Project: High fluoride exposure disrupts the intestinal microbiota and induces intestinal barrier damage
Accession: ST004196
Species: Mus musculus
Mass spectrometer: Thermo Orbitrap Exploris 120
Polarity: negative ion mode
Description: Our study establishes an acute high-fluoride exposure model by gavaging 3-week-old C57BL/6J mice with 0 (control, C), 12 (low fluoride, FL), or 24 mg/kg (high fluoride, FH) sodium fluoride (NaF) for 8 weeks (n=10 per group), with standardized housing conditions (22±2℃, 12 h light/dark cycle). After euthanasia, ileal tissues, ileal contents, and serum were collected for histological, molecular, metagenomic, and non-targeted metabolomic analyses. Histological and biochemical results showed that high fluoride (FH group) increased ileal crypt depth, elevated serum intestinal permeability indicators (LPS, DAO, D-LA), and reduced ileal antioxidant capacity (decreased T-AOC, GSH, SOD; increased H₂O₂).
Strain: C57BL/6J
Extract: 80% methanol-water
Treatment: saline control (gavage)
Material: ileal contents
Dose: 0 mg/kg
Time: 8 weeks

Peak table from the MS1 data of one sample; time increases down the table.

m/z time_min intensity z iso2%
483.3101 5.74 9.1e5 1 -
529.2215 5.74 7.6e5 1 -
725.3953 5.74 4.3e5 1 -
363.2531 5.74 1.2e6 1 -
190.9281 5.75 8.5e5 - -
290.8532 5.75 4.4e5 - -
316.7783 5.75 6.5e5 - -
565.2288 5.75 4.9e5 - -
491.3392 5.75 4.8e5 1 -
373.0441 5.75 3.8e5 - -
561.3274 5.76 7.9e5 1 -
501.3213 5.76 1.7e6 1 -
327.1961 5.76 3.8e5 - -
407.2919 5.77 1.5e6 1 -
407.1886 5.77 5.9e5 1 -
321.2431 5.77 4.9e5 1 -
314.1393 5.77 4.4e5 - -
507.2166 5.77 4.0e5 1 -
578.2183 5.77 5.5e5 1 -
444.3110 5.78 2.0e6 1 -
341.2114 5.78 1.4e6 1 -
431.2907 5.78 7.4e5 1 -
355.2268 5.78 6.7e5 1 -
373.2376 5.78 5.8e5 - -
624.3509 5.78 4.8e5 - -
441.2750 5.78 4.1e5 - -
405.2637 5.79 8.4e5 1 -
498.3539 5.79 7.9e5 1 -
753.5665 5.79 7.2e5 1 -
277.7696 5.79 6.6e5 - -
279.7666 5.79 5.9e5 - -
198.8080 5.79 4.5e5 - -
544.2365 5.79 4.2e5 1 -
233.1543 5.79 2.4e6 1 -
380.1651 5.79 1.3e6 - -
393.1366 5.79 6.8e5 1 -
462.0780 5.79 5.7e5 - -
205.8393 5.79 5.0e5 - -
416.1418 5.80 2.8e6 1 35
333.2194 5.80 2.4e6 1 34
458.0842 5.80 2.1e6 1 91
365.2299 5.80 1.5e6 1 -
536.2076 5.80 1.3e6 1 -
595.4934 5.80 1.2e6 1 -
422.1075 5.80 9.4e5 1 66
497.0930 5.80 8.8e5 1 -
243.1960 5.80 6.3e5 1 -
395.1731 5.80 4.8e5 - -
207.8363 5.80 4.7e5 - -
405.2999 5.80 3.9e5 - -
818.5894 5.80 8.3e5 1 17
617.4727 5.80 3.9e5 1 -
98.9390 5.81 2.0e6 - -
155.8653 5.81 1.6e6 - -
638.2757 5.81 8.4e5 1 -
493.2002 5.81 8.0e5 1 -
153.8682 5.81 2.5e6 - -
445.1733 5.81 8.2e5 - -
457.3327 5.81 4.8e5 1 -
529.3006 5.81 4.6e5 - -
469.2947 5.81 3.8e5 - -
417.2748 5.82 8.6e5 1 -
340.2482 5.82 6.1e5 1 -
538.2244 5.82 5.2e5 1 -
317.2115 5.82 9.8e5 1 -
426.2673 5.82 1.4e6 1 -
524.3349 5.83 1.4e6 1 -
313.2378 5.83 4.0e5 - -
440.2797 5.84 1.1e6 1 -
373.0441 5.84 5.7e5 1 -
464.2785 5.84 5.4e5 - -
561.3272 5.84 6.7e5 1 -
625.3431 5.84 4.0e5 1 -
444.3111 5.85 1.4e6 1 -
447.1826 5.85 1.2e6 1 40
574.0439 5.85 5.9e5 1 44
572.0470 5.85 4.7e5 1 -
526.3506 5.86 3.1e6 1 6
457.2105 5.86 2.4e6 1 13
453.3004 5.86 1.7e6 1 -
345.2428 5.86 9.8e5 - -
536.0700 5.86 8.8e5 1 79
499.3063 5.86 8.4e5 1 -
393.1942 5.86 6.9e5 1 -
598.2809 5.86 4.5e5 1 -
411.2048 5.86 4.3e5 - -
529.1409 5.86 4.2e5 1 -
410.3267 5.86 5.6e5 1 -
511.1303 5.86 5.1e5 1 -
620.3365 5.86 4.4e5 1 -
567.3509 5.87 2.1e6 1 8
328.2487 5.87 1.5e6 1 -
358.2380 5.87 5.8e5 1 -
321.2429 5.88 1.2e6 1 -
334.2382 5.88 6.7e5 1 -
337.2378 5.88 2.3e6 1 -
573.4517 5.88 6.7e5 - -
173.9258 5.89 8.2e5 - -
366.2641 5.89 6.8e5 1 -
290.8531 5.89 4.5e5 - -
297.7326 5.89 4.5e5 - -
356.2354 5.89 4.2e5 - -
284.2226 5.89 2.9e6 1 -
408.2740 5.89 7.0e5 1 -
593.4777 5.90 1.4e6 - -
313.2742 5.90 6.0e5 1 -
504.3086 5.90 4.3e5 - -
485.3259 5.90 5.1e5 1 -
566.2169 5.91 8.8e5 1 -
414.2641 5.91 7.3e5 1 -
100.9357 5.91 7.3e5 - -
594.4814 5.91 5.3e5 - -
505.2990 5.91 4.7e5 - -
687.5195 5.92 2.3e6 1 13
462.2982 5.92 3.2e6 1 -
314.1392 5.92 9.3e5 1 -
562.2234 5.92 4.3e5 1 -
477.1941 5.93 4.8e5 1 -
496.2667 5.93 4.3e5 - -
464.3142 5.94 7.9e5 - -
592.3611 5.94 3.8e5 - -
100.9372 5.94 5.8e5 - -
626.2756 5.95 5.0e5 1 -
416.2798 5.95 9.6e5 1 -
475.3266 5.96 1.7e6 1 6
390.2639 5.96 1.4e6 1 -
466.1894 5.96 1.1e6 1 -
399.2533 5.96 9.2e5 1 -
537.3264 5.96 8.1e5 1 -
91.0035 5.97 1.8e6 - -
450.2676 5.97 1.7e6 1 -
407.2791 5.97 4.2e5 1 -
473.3264 5.97 4.0e5 1 -
485.2820 5.98 1.5e6 - -
98.9390 5.98 2.1e6 - -
116.9218 5.99 7.1e5 - -
256.8458 5.99 4.1e5 1 -
442.2948 5.99 3.9e5 1 -
201.8017 5.99 1.8e6 - -
369.2750 5.99 1.1e6 1 -
100.9290 5.99 3.9e5 - -
193.8152 5.99 8.7e5 - -
601.4096 5.99 5.6e5 1 -
552.3661 6.00 9.2e5 1 -
192.9284 6.00 5.4e5 - -
214.8589 6.00 4.6e5 - -
556.3478 6.00 3.9e5 1 -
490.2954 6.01 2.0e6 1 13
217.8535 6.01 9.7e5 - -
744.5621 6.01 4.0e5 - -
557.1508 6.01 8.4e5 1 -
310.2382 6.01 7.5e5 1 -
428.2798 6.01 6.6e5 1 -
522.1357 6.01 5.8e5 1 -
457.2254 6.02 3.0e6 1 7
98.9390 6.02 2.9e6 - -
432.2782 6.02 7.7e5 1 -
100.9289 6.02 4.3e5 - -
518.1418 6.02 1.9e6 1 92
194.9055 6.02 5.2e5 - -
207.8363 6.02 5.1e5 - -
443.1572 6.02 4.6e5 1 40
462.2275 6.02 4.2e5 - -
395.1522 6.03 2.0e6 1 -
505.3007 6.03 7.7e5 1 -
236.8166 6.03 6.2e5 - -
299.0950 6.03 6.2e5 1 -
205.8393 6.03 5.7e5 - -
802.5603 6.03 4.2e5 - -
91.0035 6.04 1.7e6 - -
472.0422 6.04 4.5e5 - -
474.0394 6.04 4.3e5 1 -
436.0656 6.04 4.1e5 - -
235.8196 6.04 4.1e5 - -
317.2116 6.05 1.4e6 1 -
593.3685 6.05 1.8e6 1 -
234.8194 6.05 1.6e6 - -
466.2940 6.06 2.0e6 - -
467.2973 6.06 1.3e6 - -
537.3267 6.06 1.1e6 1 -
244.8482 6.06 4.6e5 - -
457.3314 6.06 4.5e5 - -
100.9291 6.06 4.0e5 - -
117.9284 6.06 3.2e6 - -
341.2113 6.06 6.2e5 1 -
342.2640 6.06 1.3e6 1 -
323.1708 6.06 6.0e5 1 -
542.2205 6.07 1.4e6 1 12
384.2535 6.07 1.3e6 1 -
347.1704 6.07 1.2e6 1 -
404.2790 6.07 8.4e5 1 -
250.1444 6.07 1.5e6 1 -
478.2714 6.07 5.3e5 - -
510.2865 6.07 4.6e5 - -
409.3060 6.07 4.3e5 1 -
380.2796 6.08 2.0e6 1 -
369.1729 6.08 1.2e6 1 -
626.2395 6.08 5.6e5 1 46
486.2855 6.08 5.0e5 - -
580.2340 6.08 2.9e6 1 9
295.2273 6.09 1.6e6 1 -
446.3269 6.09 9.6e5 1 -
548.2962 6.09 6.9e5 1 -
563.3427 6.09 5.2e5 1 -
403.2845 6.09 5.7e5 - -
451.1785 6.10 7.3e5 1 -
661.5037 6.11 4.0e5 1 -
395.2907 6.12 1.0e6 1 -
418.1576 6.12 6.1e5 1 31
367.2458 6.12 5.9e5 1 -
399.1834 6.12 2.5e6 1 7
391.2845 6.12 9.0e5 1 -
335.2352 6.12 7.6e5 1 37
447.1890 6.12 4.6e5 - -
360.2535 6.13 2.2e6 1 -
640.2912 6.13 8.6e5 - -
668.2863 6.13 6.3e5 1 -
727.4109 6.13 5.2e5 1 -
460.1790 6.13 4.3e5 1 -
822.6215 6.13 4.2e5 1 -
155.8653 6.13 1.6e6 - -
478.2832 6.13 4.3e5 1 -
453.3006 6.14 1.1e6 1 -
499.3058 6.14 8.1e5 1 -
558.3325 6.14 5.0e5 1 33
436.1788 6.15 1.0e6 1 -
372.2302 6.15 4.6e5 1 -
583.4566 6.15 4.5e5 1 -
200.8585 6.16 1.8e6 - -
312.8355 6.16 8.5e5 1 -
409.2948 6.16 4.4e5 - -
363.2894 6.16 3.9e5 - -
455.3158 6.17 4.9e5 1 -
201.8586 6.17 4.4e5 - -
98.9390 6.17 2.8e6 - -
408.2568 6.17 4.2e5 1 -
375.1260 6.18 5.8e5 1 -
116.9314 6.18 5.4e5 - -
422.1993 6.19 7.0e5 1 -
479.3370 6.19 4.4e5 - -
385.2699 6.19 3.9e5 1 -
803.5919 6.19 1.0e6 1 14
626.2390 6.20 1.4e6 1 39
578.2394 6.20 6.5e5 1 -
983.6069 6.20 5.0e5 1 -
620.2264 6.20 4.7e5 - -
548.2961 6.22 2.2e6 1 6
607.3841 6.22 1.5e6 1 -
397.1678 6.22 8.4e5 1 -
471.3473 6.22 5.7e5 1 -
680.1587 6.23 4.4e5 - -
117.9284 6.23 3.0e6 - -
609.3992 6.23 5.9e5 1 -
439.2513 6.24 6.9e5 1 -
489.2519 6.24 4.7e5 1 -
98.9390 6.24 2.6e6 - -
295.2272 6.24 2.1e6 1 -
374.2691 6.24 5.6e5 1 -
117.9284 6.25 2.9e6 - -
443.2461 6.25 6.8e5 1 -
98.9390 6.26 3.0e6 - -
437.2455 6.26 1.1e6 1 -
100.9289 6.26 4.2e5 - -
558.3324 6.27 2.1e6 1 35
427.1784 6.27 1.5e6 1 4
450.1940 6.27 7.6e5 1 -
418.2952 6.27 4.3e5 1 -
668.2861 6.28 2.6e6 1 -
350.2690 6.28 2.3e6 1 -
595.3840 6.29 9.0e5 1 -
651.3727 6.29 8.9e5 - -
368.2796 6.29 1.4e6 1 -
636.3482 6.29 1.0e6 1 -
468.2050 6.29 4.1e5 1 -
100.9291 6.30 5.1e5 - -
469.3315 6.30 4.1e5 1 -
98.9390 6.30 3.3e6 - -
506.3246 6.30 8.2e5 1 -
271.2273 6.31 1.7e6 1 -
351.1259 6.31 5.4e5 1 -
448.2848 6.32 1.1e6 1 -
384.2568 6.33 4.5e5 1 -
477.3423 6.33 2.3e6 1 -
405.3001 6.33 1.9e6 1 4
467.3148 6.33 1.1e6 1 -
549.2726 6.33 4.3e5 1 -
424.2848 6.35 1.4e6 1 -
458.2725 6.35 1.1e6 1 -
721.3250 6.35 9.5e5 1 17
558.1981 6.35 4.9e5 1 -
524.2102 6.35 4.6e5 1 -
739.3350 6.35 6.7e5 1 12
100.9289 6.36 6.4e5 - -
657.3770 6.36 5.2e5 1 32
420.1154 6.36 8.2e5 1 48
133.9234 6.36 4.1e5 - -
301.2166 6.37 7.0e5 - -
521.3318 6.37 6.5e5 1 -
449.1471 6.37 5.9e5 1 36
686.3634 6.37 4.2e5 1 -
399.1472 6.37 4.2e5 - -
197.8076 6.37 2.1e6 - -
715.2481 6.37 6.5e5 1 36
607.2918 6.37 5.2e5 1 -
427.1783 6.37 3.8e5 - -
195.8105 6.38 1.6e6 - -
615.3232 6.38 5.8e5 - -
469.3091 6.38 4.5e5 1 -
200.8584 6.38 1.0e6 - -
479.3371 6.38 4.7e5 1 -
433.3311 6.38 4.5e5 1 -
444.3110 6.39 2.0e6 1 -
356.1857 6.39 1.6e6 1 -
199.8046 6.39 1.1e6 - -
312.2537 6.39 5.4e5 - -
723.4961 6.39 3.9e5 1 -
605.2944 6.39 9.5e5 1 -
100.9297 6.39 5.0e5 - -
551.3068 6.39 4.0e5 1 -
787.4448 6.40 6.6e5 1 21
138.8899 6.40 4.3e5 - -
118.9267 6.40 1.8e6 - -
594.3765 6.40 8.0e5 - -
165.0190 6.40 7.8e5 - -
568.4930 6.40 5.0e5 - -
116.9336 6.40 4.8e5 - -
411.3833 6.40 4.7e5 1 -
114.9338 6.41 2.9e6 - -
467.2825 6.41 2.8e6 1 5
451.1995 6.41 2.7e6 1 -
574.4508 6.41 1.1e6 - -
465.2674 6.41 8.6e5 1 -
616.4607 6.41 8.6e5 1 -
471.3096 6.41 8.0e5 1 -
102.9376 6.41 6.9e5 - -
439.2505 6.41 6.3e5 - -
402.2309 6.41 5.5e5 - -
559.4705 6.41 5.5e5 - -
230.0526 6.41 5.4e5 - -
573.4517 6.41 5.2e5 - -
588.4661 6.41 4.5e5 1 -
412.1784 6.41 4.2e5 1 -
553.1192 6.41 2.7e6 1 17
576.2025 6.41 2.0e6 1 14
521.4929 6.41 9.2e5 1 -
436.1916 6.41 7.3e5 1 -
194.9054 6.41 7.2e5 - -
565.2361 6.41 6.6e5 1 -
558.4633 6.41 6.1e5 - -
555.4411 6.41 4.1e5 - -
399.2742 6.42 1.4e6 1 -
426.3006 6.42 1.4e6 1 -
862.6606 6.42 1.1e6 - -
526.2260 6.42 5.9e5 1 -
352.2847 6.42 5.5e5 - -
534.1979 6.42 2.3e6 1 12
100.9288 6.42 8.4e5 - -
431.2583 6.42 6.0e5 1 -
470.2488 6.42 5.3e5 1 40
383.3521 6.42 5.3e5 1 -
611.4074 6.43 1.6e6 - -
382.2951 6.43 1.4e6 1 -
716.5959 6.43 6.4e5 - -
482.2209 6.43 5.6e5 - -
439.2843 6.44 2.3e6 1 -
137.8916 6.44 1.4e6 - -
375.1471 6.44 9.7e5 1 -
297.2429 6.44 7.2e5 1 -
863.6639 6.44 6.2e5 1 -
100.9292 6.44 9.1e5 - -
438.0581 6.44 5.5e5 1 -
638.3641 6.44 4.6e5 1 -
425.1467 6.44 4.3e5 1 -
396.1156 6.45 9.2e5 1 25
440.0550 6.45 6.3e5 - -
613.4052 6.45 6.1e5 1 -
612.4109 6.45 6.9e5 - -
334.2512 6.45 4.0e5 - -
100.9291 6.46 8.6e5 - -
510.1978 6.46 2.8e6 1 11
446.2493 6.46 7.7e5 1 41
155.8653 6.46 5.8e5 - -
497.2759 6.46 4.0e5 - -
351.2019 6.47 3.2e6 1 5
199.8046 6.47 1.2e6 - -
547.3477 6.47 1.0e6 1 -
153.8682 6.47 9.4e5 - -
451.2724 6.47 4.9e5 1 -
305.1967 6.47 4.6e5 - -
546.1741 6.47 4.1e5 1 34
100.9285 6.50 6.3e5 - -
847.6659 6.50 4.9e5 1 26
723.3404 6.50 6.4e5 1 16
339.2143 6.50 6.3e5 - -
566.2550 6.50 4.3e5 - -
338.2693 6.51 1.5e6 1 -
402.3004 6.51 1.3e6 1 -
441.2999 6.51 9.0e5 1 -
690.4155 6.51 5.1e5 1 -
132.8999 6.51 2.0e6 - -
